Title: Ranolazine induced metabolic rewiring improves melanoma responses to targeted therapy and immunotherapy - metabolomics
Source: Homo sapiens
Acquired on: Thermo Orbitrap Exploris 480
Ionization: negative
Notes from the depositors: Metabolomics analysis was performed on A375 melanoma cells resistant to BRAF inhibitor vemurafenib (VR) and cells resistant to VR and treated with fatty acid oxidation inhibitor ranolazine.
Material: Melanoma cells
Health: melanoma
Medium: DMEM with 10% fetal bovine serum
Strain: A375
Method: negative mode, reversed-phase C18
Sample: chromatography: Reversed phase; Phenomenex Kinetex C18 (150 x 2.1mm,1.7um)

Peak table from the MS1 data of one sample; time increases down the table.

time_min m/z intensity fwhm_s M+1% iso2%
3.30 477.289 1.2e5 4 - -
3.30 611.330 7.8e4 2 - -
3.31 227.400 5.5e5 2 - -
3.31 404.301 5.3e4 4 - -
3.31 831.694 1.3e5 3 - -
3.32 750.546 4.8e5 5 55 -
3.32 641.573 3.1e5 4 - -
3.32 617.482 2.1e5 6 - -
3.32 772.529 1.1e5 6 - -
3.32 728.524 1.0e5 5 - -
3.32 873.650 9.1e4 3 - -
3.32 739.512 8.8e4 8 - -
3.32 515.432 8.0e4 6 - -
3.32 615.548 6.8e4 5 - -
3.32 239.060 5.8e4 6 - -
3.32 687.597 5.8e4 2 - -
3.32 718.530 1.0e5 3 - -
3.32 698.513 8.0e4 11 - -
3.32 203.087 7.7e4 3 - -
3.32 757.566 7.4e4 2 - -
3.32 777.564 5.8e4 1 - -
3.33 106.041 4.5e5 3 - -
3.33 455.231 3.0e5 2 - -
3.33 403.289 1.2e5 7 - -
3.33 398.283 8.2e4 6 - -
3.33 126.965 6.9e4 6 - -
3.33 342.177 5.2e4 2 - -
3.33 83.025 6.8e5 3 - -
3.33 393.295 6.1e5 6 - -
3.33 227.399 5.8e5 4 - -
3.33 83.058 5.5e5 5 - -
3.33 393.264 4.5e5 5 - -
3.33 194.049 4.5e5 2 - -
3.33 791.543 2.6e5 11 - -
3.33 738.508 2.2e5 4 - -
3.33 768.547 1.5e5 7 - -
3.33 393.305 1.5e5 2 - -
3.33 168.034 1.5e5 2 - -
3.33 724.529 1.5e5 2 - -
3.33 443.259 9.2e4 2 - -
3.33 161.046 8.8e4 1 - -
3.33 135.971 8.4e4 8 - -
3.33 835.533 8.4e4 2 - -
3.33 172.958 6.7e4 2 - -
3.33 327.180 5.5e4 5 - -
3.33 241.217 5.5e4 2 - -
3.33 761.535 5.5e4 3 - -
3.33 203.082 2.0e5 7 - -
3.33 231.087 6.0e4 2 - -
3.34 627.557 6.5e5 2 47 13
3.34 351.251 5.9e4 2 - -
3.34 131.990 5.5e4 8 - -
3.35 125.900 6.6e4 4 - -
3.36 478.294 6.0e4 6 - -
3.36 486.275 1.0e5 2 - -
3.36 248.080 7.6e4 7 - -
3.36 394.297 6.6e4 4 - -
3.36 159.942 5.8e4 5 - -
3.36 865.573 5.6e4 2 - -
3.36 847.443 5.3e4 4 - -
3.37 429.213 2.8e5 2 - -
3.37 127.001 2.1e5 6 - -
3.37 787.532 9.9e4 5 - -
3.37 399.252 8.8e4 9 - -
3.37 377.290 8.6e4 9 - -
3.37 256.997 8.4e4 5 - -
3.37 152.002 8.4e4 10 - -
3.37 389.326 7.6e4 1 - -
3.37 572.482 7.2e4 8 - -
3.37 715.512 6.6e4 5 - -
3.37 157.087 5.8e4 4 - -
3.37 551.362 5.6e4 8 - -
3.37 420.151 5.0e4 3 - -
3.37 227.402 2.3e5 1 - -
3.38 418.306 8.1e4 1 - -
3.38 260.129 5.3e4 3 - -
3.39 365.164 1.5e5 22 - -
3.39 295.264 1.2e5 3 - -
3.39 98.320 1.2e5 2 - -
3.39 417.269 5.5e4 6 - -
3.39 104.582 5.0e4 5 - -
3.39 143.108 5.7e4 4 - -
3.40 106.041 2.3e5 2 - -
3.40 240.077 7.2e4 9 - -
3.40 417.297 1.0e5 1 - -
3.40 395.257 6.2e4 3 - -
3.41 485.273 6.7e5 2 33 -
3.41 443.242 6.0e5 3 20 -
3.41 569.329 3.7e5 5 43 40
3.41 821.647 3.7e5 7 68 41
3.41 429.213 3.6e5 2 21 -
3.41 614.358 3.6e5 10 - -
3.41 441.263 2.8e5 2 - -
3.41 393.261 2.5e5 4 - -
3.41 755.527 2.5e5 3 48 41
3.41 455.232 2.0e5 2 - -
3.41 837.548 1.5e5 1 - -
3.41 731.436 1.4e5 2 - -
3.41 196.029 1.3e5 6 - -
3.41 449.295 1.2e5 6 - -
